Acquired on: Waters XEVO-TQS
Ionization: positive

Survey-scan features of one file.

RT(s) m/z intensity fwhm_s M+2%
278 480.022 9.2e7 8 -
278 480.343 8.9e7 10 -
278 480.599 7.1e7 10 -
278 480.663 5.9e7 10 -
278 480.727 5.4e7 10 -
278 480.791 5.3e7 10 -
278 480.855 4.3e7 10 -
278 480.919 4.0e7 10 -
278 498.141 3.7e7 8 -
278 497.885 3.6e7 10 -
278 498.077 3.5e7 8 -
278 498.269 3.5e7 10 -
278 498.461 3.4e7 10 -
278 480.983 3.4e7 8 -
278 498.205 3.3e7 8 -
278 481.047 3.3e7 12 -
278 560.179 3.2e7 8 -
278 498.013 3.2e7 8 -
278 481.111 3.1e7 10 -
278 560.371 3.1e7 8 -
278 481.175 3.1e7 12 -
278 560.307 2.9e7 8 -
278 498.397 2.9e7 8 -
278 560.435 2.9e7 8 -
278 560.115 2.8e7 8 -
278 481.239 2.7e7 10 -
278 481.303 2.7e7 10 -
278 498.525 2.6e7 14 -
278 560.051 2.6e7 8 -
278 481.431 2.6e7 8 -
278 559.923 2.5e7 8 -
278 560.243 2.5e7 8 -
278 560.499 2.4e7 8 -
278 560.563 2.4e7 10 -
278 462.096 2.4e7 12 -
278 479.638 2.4e7 10 -
278 481.367 2.3e7 10 -
278 481.559 2.2e7 8 -
278 481.495 2.2e7 10 -
278 462.160 2.1e7 10 -
278 498.717 2.0e7 10 -
278 559.795 2.0e7 8 -
278 560.627 2.0e7 8 -
278 461.904 1.8e7 10 -
278 497.693 1.8e7 10 -
278 481.623 1.7e7 10 -
278 559.731 1.7e7 8 -
278 561.011 1.5e7 8 -
278 481.687 1.5e7 8 -
278 561.075 1.4e7 8 -
278 498.909 1.3e7 8 -
278 559.667 1.1e7 8 -
278 499.037 9.7e6 8 -
278 482.071 8.9e6 8 -
278 497.629 7.0e6 16 -
278 295.113 4.8e6 69 -
280 480.279 1.1e8 8 -
280 480.151 1.0e8 8 -
280 480.407 1.0e8 10 -
280 480.086 1.0e8 10 -
280 479.894 9.2e7 8 -
280 479.958 8.9e7 8 -
280 479.830 8.8e7 8 -
280 480.471 8.3e7 12 -
280 480.535 8.2e7 10 -
280 479.766 7.1e7 10 -
280 479.702 5.3e7 8 -
280 498.333 3.7e7 10 -
280 497.949 3.6e7 10 -
280 533.226 3.1e7 10 -
280 533.354 3.0e7 10 -
280 533.418 2.9e7 10 -
280 533.162 2.8e7 10 -
280 497.821 2.8e7 10 -
280 533.290 2.7e7 10 -
280 498.589 2.6e7 10 -
280 533.482 2.6e7 10 -
280 497.757 2.6e7 8 -
280 462.224 2.6e7 12 -
280 498.653 2.6e7 8 -
280 462.032 2.5e7 12 -
280 533.098 2.5e7 10 -
280 533.034 2.5e7 10 -
280 532.970 2.5e7 10 -
280 462.352 2.4e7 10 -
280 462.288 2.3e7 12 -
280 532.905 2.3e7 10 -
280 498.845 2.2e7 8 -
280 462.416 2.2e7 12 -
280 533.610 2.2e7 10 -
280 461.968 2.1e7 12 -
280 533.674 2.1e7 8 -
280 533.546 2.1e7 10 -
280 533.866 2.1e7 8 -
280 461.776 2.0e7 8 -
280 462.480 2.0e7 12 -
280 532.842 1.9e7 10 -
280 533.738 1.9e7 8 -
280 533.802 1.9e7 10 -
280 462.544 1.8e7 12 -
